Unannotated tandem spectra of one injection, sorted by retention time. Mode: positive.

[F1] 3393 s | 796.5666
strong (>30%): 655.5571
medium (5-30%): 654.6602 627.6576 653.5537
weak (<5%): 184.1016 778.6189 656.3423 737.7516 720.5227 657.2345

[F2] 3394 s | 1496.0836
strong (>30%): 735.6108 761.7094 748.6340 734.6770 762.6268 760.7738
medium (5-30%): 736.7281 776.8107 944.7562 789.1314 749.6715 1437.4441 628.8021 709.6830

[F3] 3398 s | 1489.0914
strong (>30%): 603.5793 604.6050 719.5979 770.7212 745.5012 771.8304
medium (5-30%): 786.7717 785.8472 1429.0774 744.6614 706.4159 743.5525 969.8130 703.8386

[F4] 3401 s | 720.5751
strong (>30%): 184.0398 185.0121
medium (5-30%): 186.0464 480.3977
weak (<5%): 479.4163 478.4140 579.5983 481.4462 482.4126

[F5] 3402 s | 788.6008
strong (>30%): 184.0248
medium (5-30%): 184.9953 185.9725
weak (<5%): 608.6150 524.4531 626.5663 525.4546 504.3195 503.4300

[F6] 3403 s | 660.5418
strong (>30%): 643.5130
medium (5-30%): 338.2063 339.2253 625.5490 337.2564
weak (<5%): 362.3130 288.1665 287.1873 340.2679 363.3361 306.2169 341.2938 379.3151 380.2430

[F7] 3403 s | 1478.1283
strong (>30%): 760.5579 718.5662
medium (5-30%): 774.5833 732.5990 943.7177 1419.0858
weak (<5%): 901.6385 719.6604 803.7390 761.8672 786.6826 692.6524 733.7161

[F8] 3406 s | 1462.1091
strong (>30%): 678.5682 786.5941 746.6240 718.7130 760.7158
medium (5-30%): 902.5593 1405.2819 758.5745 745.5736 692.5668 704.5544 901.7823 719.6495 854.6339

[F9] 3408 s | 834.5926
strong (>30%): 184.0555 775.5359
medium (5-30%): 371.1703 445.1440 355.0273 429.1956 651.6069 341.0813 266.9730
weak (<5%): 281.0984 816.5460 774.6150 776.3627 678.5033

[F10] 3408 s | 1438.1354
strong (>30%): 719.5795 720.5767 718.5803
medium (5-30%): 733.6534 732.6812 734.6406 902.7302 1379.1228 903.6725
weak (<5%): 901.6659 804.8396 478.3673

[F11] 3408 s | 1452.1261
strong (>30%): 734.5645 718.5698
medium (5-30%): 732.5660 748.5643 917.7018
weak (<5%): 719.5916 1393.1543 901.7860 733.5537 478.3333 720.6915 735.4376 803.7770

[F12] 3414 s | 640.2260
strong (>30%): 237.0240
medium (5-30%): 311.0382 371.0517 385.0826
weak (<5%): 459.1143 355.0206 533.1041 206.9964 519.0737 369.1775 445.0524

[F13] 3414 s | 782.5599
strong (>30%): 641.5918 627.5751
medium (5-30%): 184.0450 723.4985
weak (<5%): 599.5605 642.2310 739.4985

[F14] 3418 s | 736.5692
strong (>30%): 184.0722
medium (5-30%): 185.0757 186.0764
weak (<5%): 124.9992

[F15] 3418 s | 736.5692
strong (>30%): 184.0064 185.0220
medium (5-30%): 185.9887
weak (<5%): 267.2543 498.3890 266.3130 497.4294

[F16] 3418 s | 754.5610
strong (>30%): 365.2349 364.2562 613.5433 366.2204 390.2969 736.5680 391.2769
medium (5-30%): 389.2992 695.4692
weak (<5%): 392.1910 267.2473 366.9251 266.2624 184.0643

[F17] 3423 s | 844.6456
strong (>30%): 659.6113
medium (5-30%): 703.5342 786.7224 826.7164 184.0424
weak (<5%): 660.4424 785.6415 801.5048 184.9964 784.5031 787.4674 657.6112 704.4445

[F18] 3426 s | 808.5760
strong (>30%): 749.5311
medium (5-30%): 184.0161 667.5648 625.5154 653.5780
weak (<5%): 748.5215 750.5624 603.6422

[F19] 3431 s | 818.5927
strong (>30%): 184.0293
medium (5-30%): 550.3530 633.6273 760.6799 759.6649 758.5936
weak (<5%): 677.5840 800.7206 184.8235 508.4413 775.6364

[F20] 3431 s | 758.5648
strong (>30%): 184.0262
medium (5-30%): 603.5419 294.2834 617.5763
weak (<5%): 699.5366 698.5052 740.7338

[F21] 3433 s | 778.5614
strong (>30%): 393.2994 390.2822 392.2979 394.2715 760.5784 389.3142 386.2853
medium (5-30%): 387.2751 385.2695 637.5586
weak (<5%): 416.3510 391.1422 184.1173 295.3022

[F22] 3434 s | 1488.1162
strong (>30%): 770.6448 744.6793 718.5994
medium (5-30%): 732.5817 719.5646 768.6810 782.5013 1429.1808 702.5525 901.9580
weak (<5%): 927.6699 769.6327 837.7306 758.6851

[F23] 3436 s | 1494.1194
strong (>30%): 719.5677 775.5860 776.6332 774.5479 720.5787 734.6521 760.5364 718.5359
medium (5-30%): 788.7788 1435.0256 733.8401 917.6000 790.5971 789.6461

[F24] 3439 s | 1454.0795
strong (>30%): 720.5449 734.6451 735.5266 719.6232 736.5687 718.6251
medium (5-30%): 748.6193 733.6769 749.6165 918.6821 1395.0645 752.8256 721.5575 732.5140

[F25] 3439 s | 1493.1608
strong (>30%): 775.6478 774.5973 718.5996 719.6084
medium (5-30%): 788.5121 789.6636 733.6519 732.5765 958.6808 1434.0537 901.8259 902.7755
weak (<5%): 957.6913 706.5673

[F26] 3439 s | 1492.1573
strong (>30%): 774.5958 718.5917
medium (5-30%): 788.6297 732.5698 957.7911 1433.1473 901.7419
weak (<5%): 786.6440 744.7754 748.6566 706.7572 775.4152 719.4857 758.7021

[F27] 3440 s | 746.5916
strong (>30%): 184.0104
medium (5-30%): 185.0103 185.9919 605.5327 506.3743
weak (<5%): 505.4006 728.5944 504.3995 481.4148 480.5103

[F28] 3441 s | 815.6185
strong (>30%): 184.0722
medium (5-30%): 185.0758 186.0764
weak (<5%): 124.9991 187.0799

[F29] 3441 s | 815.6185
strong (>30%): 183.9630 184.9643
medium (5-30%): 185.9817 772.4933
weak (<5%): 187.0228 367.1659 797.6543 692.4813

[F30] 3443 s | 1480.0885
strong (>30%): 720.6758 760.6346
medium (5-30%): 719.7609 761.6368 774.7664 762.6201 734.7784 718.7158 706.6844 745.6846 735.7764 1420.9347 736.7896 943.7217

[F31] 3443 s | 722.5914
strong (>30%): 184.0723
medium (5-30%): 185.0758 186.0765
weak (<5%): 124.9992 104.1064

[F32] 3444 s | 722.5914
strong (>30%): 184.0545 185.0453
medium (5-30%): 186.0369

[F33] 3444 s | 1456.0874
strong (>30%): 735.5532 721.5785 720.5587 736.6499 722.6457
medium (5-30%): 734.6432 1397.0133 737.6088 918.7178 749.6361 903.6425 917.7355 719.5129 723.4791

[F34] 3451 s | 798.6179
strong (>30%): 184.0022
medium (5-30%): 755.4919 185.0151 657.6211 186.0429
weak (<5%): 629.5625 780.7782 675.6340 739.5490 483.4233 615.6547 414.3079 614.5803 655.6957

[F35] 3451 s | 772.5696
strong (>30%): 184.0722 631.5535
medium (5-30%): 185.0757 630.5474
weak (<5%): 629.5489 653.0539 95.0849 225.9356 493.6748 285.0873 112.8437 322.0678 488.0663 163.1447

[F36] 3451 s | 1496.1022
strong (>30%): 721.6058 720.6333 775.7158 722.6936 776.6891 774.5974
medium (5-30%): 1437.1272 789.6930 959.7391 777.6450 734.7484 735.7294 790.8235 958.6548

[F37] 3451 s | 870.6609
strong (>30%): 812.6622 685.6381 729.5585
medium (5-30%): 184.0257 852.7124 811.6696 288.1028
weak (<5%): 683.7208 684.6952 645.7078 827.7882 686.5431 687.8760 853.5861

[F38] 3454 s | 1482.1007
strong (>30%): 720.6112 721.6855 761.5923 762.6854 760.6998 722.7187 735.6821
medium (5-30%): 776.6877 734.5775 746.7081 945.7142 747.6360 1423.1208 944.7480

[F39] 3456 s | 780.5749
strong (>30%): 639.5809 391.2409 390.2438
medium (5-30%): 392.2603 762.5713 365.2365 364.2082 389.2571 416.2803 417.2700 366.2220
weak (<5%): 415.2927 638.7698 393.2679

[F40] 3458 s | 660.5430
strong (>30%): 643.5383
medium (5-30%): 314.2455 313.2263 315.2518 625.5137
weak (<5%): 312.2312 337.3040 363.2623 386.2652 387.2695 294.1696 311.1973 644.4941 293.2140

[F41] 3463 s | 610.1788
strong (>30%): 355.0677 285.0080
medium (5-30%): 221.0828 299.0598 239.0933 149.0439 281.0494 400.9821 415.0343 418.9924 344.9744 167.0544
weak (<5%): 225.0412 373.0779

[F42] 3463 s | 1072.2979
strong (>30%): 1037.3066 355.1113 281.0576 1036.6885 503.2328
medium (5-30%): 429.0868 341.0422 267.0537 577.0228 445.1933 371.0931 519.2707 415.1049 1021.2693

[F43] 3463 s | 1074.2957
strong (>30%): 1039.1571
medium (5-30%): 356.0701 429.0753 371.2108 504.0633 355.0857 281.0280 267.0414 505.0769 431.0076 1023.2574 372.3211 430.1958 445.3154

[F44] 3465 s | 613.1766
strong (>30%): 357.0655 358.0659 356.0686 287.0049 355.0678 285.0076 286.0081 221.0827 149.0440
medium (5-30%): 301.0574 300.0599 222.0829 299.0596 288.0052

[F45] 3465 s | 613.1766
strong (>30%): 358.0572 357.0476 356.1376 355.0558
medium (5-30%): 580.1063 596.2311 372.1180 374.0966 282.0716
weak (<5%): 222.1425 221.1360 373.0930 283.0584 223.0095

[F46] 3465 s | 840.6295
strong (>30%): 183.9994
medium (5-30%): 184.9969 655.5742 185.9530
weak (<5%): 822.6167

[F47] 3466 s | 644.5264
strong (>30%): 626.5439
medium (5-30%): 552.5292 570.5585 532.4200 546.4523 534.5328 560.4572 518.3223 627.3430
weak (<5%): 588.6317 340.3260 313.2967 315.2801 312.1901

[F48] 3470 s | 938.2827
strong (>30%): 184.0720 355.0673 237.0774
medium (5-30%): 359.0260 288.1336 285.0077 299.0595 149.0436 341.0161 281.0494 223.0608 225.0414
weak (<5%): 429.0882 221.0833

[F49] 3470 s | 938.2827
strong (>30%): 429.0225 889.1538 355.0507
medium (5-30%): 903.2032 340.9611 445.0635 371.0439 503.1331 280.9668 519.1261 651.0930 266.9124 888.0226
weak (<5%): 577.1108

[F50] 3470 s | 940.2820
strong (>30%): 184.0719
medium (5-30%): 355.0669 237.0772 359.0258 288.1343 357.0664 285.0084 356.0683 299.0602 185.0749 281.0487 361.0253 289.1374 149.0433

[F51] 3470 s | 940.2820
strong (>30%): 891.3195 429.0563 431.0646 355.0449 905.2689 430.0575 357.0084
medium (5-30%): 356.0383 890.7081 341.0439 281.0283 371.0185 445.1723 447.1137

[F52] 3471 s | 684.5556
strong (>30%): 339.3066 667.5496
medium (5-30%): 337.3005 311.2446 385.2681 649.5519 293.1978
weak (<5%): 668.2238 266.2791 387.2675 313.2451 265.3096 575.5945

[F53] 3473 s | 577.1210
strong (>30%): 221.0659 355.1281 558.6132 264.2929 415.0611 559.5831 281.0741
medium (5-30%): 488.9421 265.2924 406.3279 356.1813 541.6614 238.8785 436.3353

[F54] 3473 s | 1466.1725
strong (>30%): 746.5980 720.5920
medium (5-30%): 760.6515 734.5981 929.7158 747.6229 903.5895 1407.1757 719.7864
weak (<5%): 721.6394 745.7618 748.6730 722.5669 718.7103

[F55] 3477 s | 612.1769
strong (>30%): 357.0652 355.0676 356.0688 221.0828 285.0078
medium (5-30%): 287.0053 299.0597 149.0437 239.0935 286.0075 301.0564 223.0784 402.9794 417.0330

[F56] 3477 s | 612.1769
strong (>30%): 357.0538 355.0573 356.0482
medium (5-30%): 579.1104 595.1140 283.0886
weak (<5%): 373.1454 221.0733 281.0749 358.0357 282.0701 267.1316 222.0510 417.0711

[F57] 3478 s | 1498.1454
strong (>30%): 763.6941 735.6351 734.6283 764.5375 736.7374
medium (5-30%): 776.8110 750.6772 749.7015 762.7272 822.1315 752.4305 997.0415 777.8883 1439.1848

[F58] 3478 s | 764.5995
strong (>30%): 184.0215
medium (5-30%): 185.0210 186.0122

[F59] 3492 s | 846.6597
strong (>30%): 705.5839 184.0406
medium (5-30%): 788.6787 787.6484 661.7068 687.7201 828.6564 786.7106
weak (<5%): 829.6792 663.6537 478.3355 660.6852 421.3313 185.0696

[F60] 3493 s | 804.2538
strong (>30%): 755.1611
medium (5-30%): 237.0314 183.9975 786.6061
weak (<5%): 533.0868 744.5927 311.0504 390.2305 418.2714 206.9664 371.0482 753.7194 756.0594 355.0230

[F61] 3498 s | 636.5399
strong (>30%): 619.4932 314.2236
medium (5-30%): 313.2548 315.2469 601.4824 288.1682 362.2681 363.2249 287.1555 289.2254
weak (<5%): 618.4904 270.1487 361.2915 620.4155

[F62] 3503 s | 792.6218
strong (>30%): 184.0721 186.0763 185.0756
medium (5-30%): 187.0797
weak (<5%): 124.9990 265.2695 188.0798 127.0026

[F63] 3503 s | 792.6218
strong (>30%): 184.0286 186.0271 185.0103
medium (5-30%): 651.5911 186.9942 612.7067 749.5936
weak (<5%): 733.6312 264.3042 611.6846 774.6715 265.2856 637.7506 188.1769

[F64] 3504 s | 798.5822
strong (>30%): 184.0722
medium (5-30%): 657.5689 185.0757
weak (<5%): 124.9993 186.0765 656.5651 95.0851 655.5644 93.0696 119.0846

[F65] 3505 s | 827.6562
strong (>30%): 183.9570 768.5066 809.6155
medium (5-30%): 463.3820
weak (<5%): 644.6288 465.2292 184.8533 686.5389 810.5015 767.5521 658.8032 769.4685 185.8253 440.4010

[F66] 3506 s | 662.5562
strong (>30%): 645.5802
medium (5-30%): 627.5331 314.2865 315.2632 313.2361 388.2823 389.2634
weak (<5%): 387.3629 646.2794 644.5436 340.3414 341.3530 339.2474 296.2856

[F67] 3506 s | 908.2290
strong (>30%): 355.0679 359.0262 285.0081 299.0598
medium (5-30%): 341.0164 281.0491 223.0619 149.0440 225.0418 429.0843 184.0722
weak (<5%): 167.0547 415.0290 331.2575

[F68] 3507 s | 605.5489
strong (>30%): 605.5535 265.2391
medium (5-30%): 267.2166 247.2176 321.2656 531.5311 249.2103 135.0557
weak (<5%): 149.0800 151.0843 137.0691 165.1028 163.1526 323.2902

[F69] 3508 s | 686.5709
strong (>30%): 669.5516
medium (5-30%): 651.6267 337.3079 389.3280
weak (<5%): 670.3906 315.3256 339.3255 363.3103 387.3550 297.2903

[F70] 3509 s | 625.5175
strong (>30%): 313.2187 369.2246 339.2732 295.1682
medium (5-30%): 551.4729 533.4532 569.5046 351.2079 385.2391 269.1509 239.1490 287.1739 213.0909 607.5062

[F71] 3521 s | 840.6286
strong (>30%): 655.5519 184.0017 699.5872
medium (5-30%): 184.9984 186.0143
weak (<5%): 822.6276 781.6595 656.6334 810.5468 526.4033 657.5968 653.6218 493.4673 525.4806

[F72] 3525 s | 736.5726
strong (>30%): 184.0722
medium (5-30%): 185.0758 266.2824 186.0768
weak (<5%): 124.9993 736.5683 104.1067

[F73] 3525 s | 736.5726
strong (>30%): 184.0256 185.0137
medium (5-30%): 185.9804 266.2357 719.6500
weak (<5%): 612.6291 415.2749 498.3923 497.3247

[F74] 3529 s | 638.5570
strong (>30%): 621.5425 603.5450
medium (5-30%): 339.2512 340.2510 338.2263 341.2793 337.2539 620.5579 602.7763
weak (<5%): 622.5342 604.5290 601.6096

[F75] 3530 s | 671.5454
strong (>30%): 653.5329 340.2508 388.2538
medium (5-30%): 314.2135 389.2670 339.2441 341.2371 313.1898 387.2587 315.2259 579.5469 296.2857 652.8190
weak (<5%): 295.1569

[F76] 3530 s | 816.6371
strong (>30%): 183.9997 675.5963
medium (5-30%): 185.0006 185.9736 757.5918 798.6665
weak (<5%): 773.5967 674.6512 673.6268 551.5049 631.6769 505.3603 756.5107 816.6343

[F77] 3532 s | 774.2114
strong (>30%): 237.0317 632.6028
medium (5-30%): 184.0450 650.6162 371.0623 355.0706 311.0886 633.5975 429.1004 207.0014 385.1509 459.1120
weak (<5%): 631.5991 503.1260

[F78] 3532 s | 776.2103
strong (>30%): 237.0776 184.0720 239.0744
medium (5-30%): 238.0784 651.5838 185.0755
weak (<5%): 733.5116 652.5915 311.0973 313.0943 164.0072 186.0765 146.9775 572.5915

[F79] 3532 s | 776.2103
strong (>30%): 237.0243 239.0399 237.9949 392.2908 651.6548
medium (5-30%): 184.0341 385.1996 373.0332 733.6003 371.1311 311.0934 357.1290 355.1330 207.0553

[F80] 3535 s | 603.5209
strong (>30%): 547.5164 603.5125 529.5192 585.5438 511.4689
medium (5-30%): 546.5242 265.2173 528.4625 320.2590 264.2310 263.1924 340.2720 266.2202 321.2891

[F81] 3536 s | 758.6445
strong (>30%): 596.5890 183.9917
medium (5-30%): 617.6046
weak (<5%): 699.6068 184.7753 740.7423 502.4148

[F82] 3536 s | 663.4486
strong (>30%): 496.2664 552.3282 495.2628 184.0720
medium (5-30%): 440.2042 551.3240 608.3901 439.2017
weak (<5%): 436.9539 604.4049 384.1413 572.1740 149.8311 447.1602

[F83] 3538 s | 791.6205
strong (>30%): 184.0722 185.0757
medium (5-30%): 186.0764
weak (<5%): 124.9991 262.2510 187.0802 263.2545

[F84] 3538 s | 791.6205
strong (>30%): 184.0330 185.0266
medium (5-30%): 186.0269 611.6299 610.5981
weak (<5%): 187.0286 263.3108 629.6987 628.6898 613.6909 650.7733 606.6151 526.5601 506.4457

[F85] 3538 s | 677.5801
strong (>30%): 660.5101
medium (5-30%): 600.4863 380.2668 379.2416 183.9938 490.4445 364.2516 659.5801 365.2200 381.2921 642.5103
weak (<5%): 382.3060 488.4292 351.3660

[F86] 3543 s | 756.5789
strong (>30%): 184.0722 146.9810
medium (5-30%): 551.4990 573.4829 364.2903 392.3214 365.2938 393.3246 95.0852 363.2870 697.4634 391.3199
weak (<5%): 605.5143 239.2356

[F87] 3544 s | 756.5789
strong (>30%): 615.5759 393.2806 392.2976 697.4921 365.2811
medium (5-30%): 364.2700 394.2882 738.5634 366.2388 363.2973 391.3043
weak (<5%): 616.2670 573.5134 184.0203

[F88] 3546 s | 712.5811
strong (>30%): 695.5382
medium (5-30%): 677.5271 415.3231 337.2106
weak (<5%): 339.2889 696.4060 341.2991 413.2803 363.2865 387.3262

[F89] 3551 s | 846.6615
strong (>30%): 705.6024 661.7166 788.7085
medium (5-30%): 803.6168 184.0423 828.5736 787.5449 802.9968
weak (<5%): 786.6713 704.6045 286.1952 662.4781 663.4195 723.6813

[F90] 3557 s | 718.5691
strong (>30%): 183.9917 577.5242
medium (5-30%): 478.3007
weak (<5%): 379.3267 700.6211 480.3855 378.3585

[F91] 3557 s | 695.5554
strong (>30%): 677.5547 695.5573
medium (5-30%): 365.2628 367.2467 603.5148 387.2690 621.5630 313.1806 385.3409 311.1758 678.5502 295.2209 363.2426 585.5642

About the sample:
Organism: Mus musculus
Strain: C57BL/6J
Material: lung
Method: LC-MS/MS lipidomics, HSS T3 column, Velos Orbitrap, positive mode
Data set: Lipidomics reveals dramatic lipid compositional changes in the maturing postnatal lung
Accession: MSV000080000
